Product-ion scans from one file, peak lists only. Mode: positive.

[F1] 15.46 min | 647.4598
# m/z (Th),INTENSITY
59.0495,0.023
183.0669,0.026
441.2888,0.037
448.7265,0.031
608.3811,0.030
647.4594,1.000

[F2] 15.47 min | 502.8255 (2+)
# m/z (Th),INTENSITY
88.1121,0.263
164.9299,0.265
266.8780,0.188
284.8890,0.636
306.8707,0.166
368.8261,0.225
382.8635,0.027
386.8369,1.000
404.8475,0.788

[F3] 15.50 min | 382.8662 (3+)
# m/z (Th),INTENSITY
142.9482,0.077
164.9301,0.651
244.8964,0.066
262.9068,0.178
266.8781,0.394
284.8889,1.000
346.8450,0.039
364.8551,0.055
382.8621,0.022

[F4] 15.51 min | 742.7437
# m/z (Th),INTENSITY
59.0495,0.056
87.9300,0.049
160.1821,0.051
168.8174,0.045
203.9876,0.053
448.8098,0.053
510.7668,0.357
528.7791,1.000
545.7483,0.052
546.7869,0.545

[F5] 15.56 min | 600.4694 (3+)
# m/z (Th),INTENSITY
133.0859,0.205
177.1121,0.121
284.8875,0.034
368.8262,0.030
386.8375,0.331
404.8479,1.000
415.2542,0.419
600.4726,0.105
949.7949,0.028
1027.1844,0.027

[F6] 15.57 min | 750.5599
# m/z (Th),INTENSITY
59.0494,0.020
88.1121,1.000
197.1548,0.022
340.7019,0.021
568.5372,0.023

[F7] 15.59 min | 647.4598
# m/z (Th),INTENSITY
59.0495,0.023
60.9141,0.021
137.9964,0.025
181.8014,0.025
214.2121,0.022
247.1102,0.025
347.1742,0.029
422.6753,0.024
441.2862,0.035
647.4585,1.000

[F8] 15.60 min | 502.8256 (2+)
# m/z (Th),INTENSITY
88.1123,0.215
164.9299,0.208
262.9075,0.040
266.8781,0.164
284.8889,0.534
306.8714,0.107
368.8262,0.184
382.8655,0.023
386.8372,1.000
404.8474,0.738

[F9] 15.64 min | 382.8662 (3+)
# m/z (Th),INTENSITY
142.9481,0.094
164.9301,0.670
244.8969,0.063
262.9070,0.190
266.8781,0.457
284.8889,1.000
346.8448,0.042
364.8553,0.049
382.8661,0.025

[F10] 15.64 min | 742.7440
# m/z (Th),INTENSITY
59.0496,0.078
181.2124,0.059
218.1578,0.061
404.3707,0.060
408.8195,0.057
426.8293,0.098
510.7679,0.549
528.7785,1.000
546.7888,0.604
736.9013,0.062

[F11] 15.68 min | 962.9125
# m/z (Th),INTENSITY
97.1013,0.134
103.0946,0.135
293.6958,0.130
377.0262,0.146
577.5181,0.314
611.8171,0.168
663.6307,1.000
689.6389,0.653
691.6469,0.195
754.4615,0.167

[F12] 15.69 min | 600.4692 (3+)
# m/z (Th),INTENSITY
133.0859,0.183
164.9301,0.032
177.1120,0.115
221.1382,0.022
284.8890,0.088
386.8369,0.311
404.8477,1.000
415.2539,0.412
600.4693,0.089
840.2335,0.022

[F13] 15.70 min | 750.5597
# m/z (Th),INTENSITY
88.1121,1.000
279.2295,0.021
392.2015,0.020

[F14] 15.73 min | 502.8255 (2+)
# m/z (Th),INTENSITY
88.1121,0.261
164.9300,0.309
266.8780,0.213
284.8886,0.603
288.8597,0.024
306.8713,0.141
368.8263,0.248
382.8668,0.029
386.8369,1.000
404.8479,0.805

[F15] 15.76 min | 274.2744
# m/z (Th),INTENSITY
106.0861,0.008
143.1747,0.007
274.2740,1.000

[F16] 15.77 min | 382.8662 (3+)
# m/z (Th),INTENSITY
142.9482,0.092
164.9302,0.706
244.8965,0.066
262.9071,0.181
266.8784,0.432
284.8890,1.000
346.8457,0.042
364.8548,0.044
382.8660,0.026

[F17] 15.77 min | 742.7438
# m/z (Th),INTENSITY
59.0494,0.073
62.9630,0.042
218.0766,0.055
426.8290,0.079
492.7555,0.077
510.7678,0.466
528.7784,1.000
546.7887,0.727

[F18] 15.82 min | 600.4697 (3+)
# m/z (Th),INTENSITY
133.0859,0.173
164.9304,0.037
177.1123,0.142
284.8882,0.045
386.8377,0.277
404.8476,1.000
415.2540,0.349
600.4706,0.087
854.8417,0.024
866.6724,0.025

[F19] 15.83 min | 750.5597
# m/z (Th),INTENSITY
88.1122,1.000
325.2751,0.021
434.2502,0.021

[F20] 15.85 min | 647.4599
# m/z (Th),INTENSITY
55.9875,0.021
60.9732,0.021
128.1449,0.023
169.9743,0.026
270.9035,0.029
374.6560,0.032
647.4586,1.000

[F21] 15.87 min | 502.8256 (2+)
# m/z (Th),INTENSITY
88.1122,0.277
91.3678,0.026
164.9299,0.212
266.8781,0.193
284.8889,0.560
306.8706,0.130
368.8271,0.251
382.8639,0.020
386.8371,1.000
404.8476,0.719

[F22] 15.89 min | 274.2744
# m/z (Th),INTENSITY
53.0641,0.007
91.3746,0.015
256.2633,0.010
274.2740,1.000

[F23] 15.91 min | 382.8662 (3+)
# m/z (Th),INTENSITY
91.3745,0.027
142.9480,0.078
164.9301,0.708
244.8965,0.064
262.9070,0.160
266.8782,0.443
284.8889,1.000
346.8459,0.035
364.8551,0.055
382.8653,0.033

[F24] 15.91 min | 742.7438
# m/z (Th),INTENSITY
59.0495,0.067
137.9306,0.048
408.8147,0.062
426.8290,0.082
448.8099,0.062
510.7679,0.392
511.6579,0.053
528.7782,1.000
546.7894,0.599
546.8665,0.067

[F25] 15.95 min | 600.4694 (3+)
# m/z (Th),INTENSITY
133.0861,0.218
177.1118,0.128
284.8892,0.125
382.8690,0.029
386.8394,0.269
404.8474,1.000
415.2542,0.471
600.4721,0.120
1482.6466,0.031
1708.0770,0.033

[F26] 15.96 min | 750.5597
# m/z (Th),INTENSITY
88.1121,1.000
103.0754,0.020
474.3466,0.022
519.1663,0.025
568.6796,0.021

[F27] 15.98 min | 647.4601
# m/z (Th),INTENSITY
59.0493,0.026
201.9595,0.025
268.0702,0.029
314.9755,0.031
441.2905,0.046
647.4604,1.000

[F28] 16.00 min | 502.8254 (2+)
# m/z (Th),INTENSITY
88.1122,0.256
91.3677,0.029
164.9300,0.258
266.8784,0.169
284.8887,0.580
306.8708,0.144
368.8267,0.230
382.8643,0.025
386.8371,1.000
404.8477,0.713

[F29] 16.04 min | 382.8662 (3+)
# m/z (Th),INTENSITY
142.9481,0.077
164.9301,0.646
244.8963,0.067
262.9069,0.161
266.8781,0.433
284.8888,1.000
346.8455,0.045
364.8541,0.051
382.8664,0.023

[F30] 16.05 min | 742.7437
# m/z (Th),INTENSITY
54.0360,0.045
59.0494,0.124
166.0539,0.062
306.1202,0.062
510.7689,0.515
528.7781,1.000
546.7908,0.642

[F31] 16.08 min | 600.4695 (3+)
# m/z (Th),INTENSITY
133.0860,0.214
177.1127,0.171
284.8895,0.054
386.8374,0.276
404.8476,1.000
415.2544,0.440
588.0184,0.026
600.4675,0.091
1179.3009,0.030
1288.4647,0.036

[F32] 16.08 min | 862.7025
# m/z (Th),INTENSITY
77.9656,0.533
235.2196,0.668
284.3004,0.636
549.2729,0.653
550.7597,1.000
799.7926,0.766

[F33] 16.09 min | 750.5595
# m/z (Th),INTENSITY
88.1122,1.000
117.0909,0.025
565.7840,0.021

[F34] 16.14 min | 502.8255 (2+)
# m/z (Th),INTENSITY
88.1121,0.243
164.9297,0.292
266.8784,0.186
284.8889,0.551
288.8601,0.025
306.8711,0.132
368.8260,0.298
386.8371,1.000
404.8475,0.732

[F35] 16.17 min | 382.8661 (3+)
# m/z (Th),INTENSITY
142.9480,0.085
164.9300,0.644
244.8963,0.058
262.9070,0.162
266.8781,0.448
284.8888,1.000
346.8449,0.041
364.8543,0.052
382.8648,0.027

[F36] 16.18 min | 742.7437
# m/z (Th),INTENSITY
65.9879,0.052
70.0335,0.059
106.0940,0.064
159.1864,0.066
426.8290,0.116
510.7683,0.707
528.7783,0.962
543.2420,0.070
546.7906,1.000
673.8193,0.075

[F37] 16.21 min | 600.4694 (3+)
# m/z (Th),INTENSITY
133.0861,0.231
177.1117,0.119
284.8890,0.080
371.2275,0.026
386.8365,0.260
404.8477,1.000
415.2542,0.393
600.4728,0.089
667.3612,0.026
1301.3300,0.027

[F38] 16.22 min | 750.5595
# m/z (Th),INTENSITY
59.0494,0.026
88.1121,1.000
183.0251,0.021
183.0608,0.022
513.4351,0.023
599.6822,0.024
661.6840,0.024

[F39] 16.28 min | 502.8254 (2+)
# m/z (Th),INTENSITY
88.1121,0.294
164.9299,0.264
266.8780,0.186
284.8886,0.513
288.8607,0.027
306.8708,0.154
368.8265,0.229
382.8649,0.026
386.8367,1.000
404.8476,0.793

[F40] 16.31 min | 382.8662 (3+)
# m/z (Th),INTENSITY
142.9481,0.096
164.9300,0.682
244.8966,0.057
262.9066,0.198
266.8779,0.437
284.8886,1.000
346.8451,0.045
364.8547,0.047
382.8638,0.031

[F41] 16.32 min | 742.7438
# m/z (Th),INTENSITY
78.0348,0.051
365.2215,0.051
402.2577,0.070
419.4898,0.052
426.8303,0.094
510.7693,0.478
528.7777,1.000
546.7892,0.719
554.2314,0.061

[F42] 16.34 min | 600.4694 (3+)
# m/z (Th),INTENSITY
133.0859,0.218
177.1124,0.197
221.1391,0.044
284.8888,0.059
368.8266,0.033
386.8374,0.315
404.8477,1.000
415.2546,0.547
600.4705,0.155
680.6423,0.030

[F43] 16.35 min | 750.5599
# m/z (Th),INTENSITY
88.1122,1.000
541.9421,0.022
596.7169,0.026

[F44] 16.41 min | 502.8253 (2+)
# m/z (Th),INTENSITY
88.1122,0.256
164.9298,0.261
262.9081,0.023
266.8777,0.139
284.8887,0.550
306.8717,0.130
368.8261,0.231
382.8662,0.027
386.8371,1.000
404.8479,0.719

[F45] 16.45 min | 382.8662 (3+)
# m/z (Th),INTENSITY
142.9480,0.082
164.9301,0.686
244.8963,0.072
262.9067,0.186
266.8782,0.426
284.8889,1.000
346.8447,0.030
364.8543,0.059

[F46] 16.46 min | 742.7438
# m/z (Th),INTENSITY
59.0496,0.076
85.0116,0.063
408.8200,0.058
426.8297,0.068
452.9785,0.072
492.7542,0.078
510.7697,0.447
528.7798,1.000
546.7881,0.701
578.9498,0.062

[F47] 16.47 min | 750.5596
# m/z (Th),INTENSITY
88.1121,1.000
274.0215,0.020
647.7498,0.020

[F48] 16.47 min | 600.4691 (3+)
# m/z (Th),INTENSITY
133.0859,0.298
177.1123,0.152
284.8890,0.094
386.8362,0.295
404.8477,1.000
415.2531,0.509
415.2986,0.034
600.4712,0.106
1582.0859,0.029
1793.6522,0.032

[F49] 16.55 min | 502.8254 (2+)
# m/z (Th),INTENSITY
88.1121,0.251
164.9295,0.214
266.8774,0.179
284.8887,0.600
288.8611,0.024
306.8706,0.112
368.8260,0.220
382.8650,0.027
386.8369,1.000
404.8477,0.727

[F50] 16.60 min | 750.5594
# m/z (Th),INTENSITY
88.1121,1.000
474.0384,0.026
534.9140,0.024
734.4166,0.022

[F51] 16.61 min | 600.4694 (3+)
# m/z (Th),INTENSITY
133.0858,0.268
177.1119,0.125
221.1374,0.028
284.8896,0.085
371.2273,0.028
386.8371,0.202
404.8478,1.000
415.2538,0.500
600.4730,0.107
637.7162,0.025

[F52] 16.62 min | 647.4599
# m/z (Th),INTENSITY
69.9725,0.024
183.9485,0.029
400.0565,0.031
588.4620,0.030
647.4596,1.000

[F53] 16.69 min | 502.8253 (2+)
# m/z (Th),INTENSITY
88.1122,0.253
164.9297,0.249
266.8787,0.157
284.8888,0.549
306.8710,0.099
368.8267,0.258
382.8662,0.024
386.8371,1.000
404.8478,0.716

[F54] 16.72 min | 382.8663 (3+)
# m/z (Th),INTENSITY
142.9481,0.080
164.9302,0.667
244.8964,0.055
262.9068,0.196
266.8784,0.439
284.8890,1.000
346.8433,0.022
364.8554,0.044
382.8651,0.024

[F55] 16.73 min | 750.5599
# m/z (Th),INTENSITY
88.1122,1.000
589.2060,0.021
703.8380,0.021

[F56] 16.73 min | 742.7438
# m/z (Th),INTENSITY
132.0954,0.061
408.8161,0.082
426.8282,0.094
510.7651,0.428
528.7761,1.000
546.7913,0.565

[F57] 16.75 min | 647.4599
# m/z (Th),INTENSITY
53.8047,0.024
61.3302,0.023
91.3758,0.027
94.4020,0.025
96.5120,0.025
100.7804,0.026
108.3046,0.025
144.3470,0.027
441.2909,0.039
647.4576,1.000

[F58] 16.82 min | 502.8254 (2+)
# m/z (Th),INTENSITY
88.1122,0.266
164.9299,0.278
264.2689,0.023
266.8777,0.171
284.8888,0.598
306.8697,0.106
368.8264,0.226
382.8659,0.029
386.8371,1.000
404.8476,0.840

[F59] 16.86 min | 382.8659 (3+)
# m/z (Th),INTENSITY
142.9481,0.086
164.9301,0.621
244.8972,0.049
262.9067,0.183
266.8783,0.436
284.8889,1.000
346.8449,0.038
364.8549,0.057
382.8654,0.024

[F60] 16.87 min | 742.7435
# m/z (Th),INTENSITY
184.9973,0.068
360.7664,0.071
426.8305,0.132
492.7590,0.074
510.7679,0.454
528.7771,1.000
542.1234,0.073
546.7887,0.494
581.9892,0.069
616.9808,0.075

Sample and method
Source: Homo sapiens
Instrument: Thermo Q Exactive Orbitrap
Study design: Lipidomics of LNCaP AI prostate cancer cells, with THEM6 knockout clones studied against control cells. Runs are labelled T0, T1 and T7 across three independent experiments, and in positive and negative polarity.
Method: positive polarity, reversed-phase C18
Extract: butanol-methanol (1:1)
Strain: LNCaP AI
Material: LNCaP AI cells
This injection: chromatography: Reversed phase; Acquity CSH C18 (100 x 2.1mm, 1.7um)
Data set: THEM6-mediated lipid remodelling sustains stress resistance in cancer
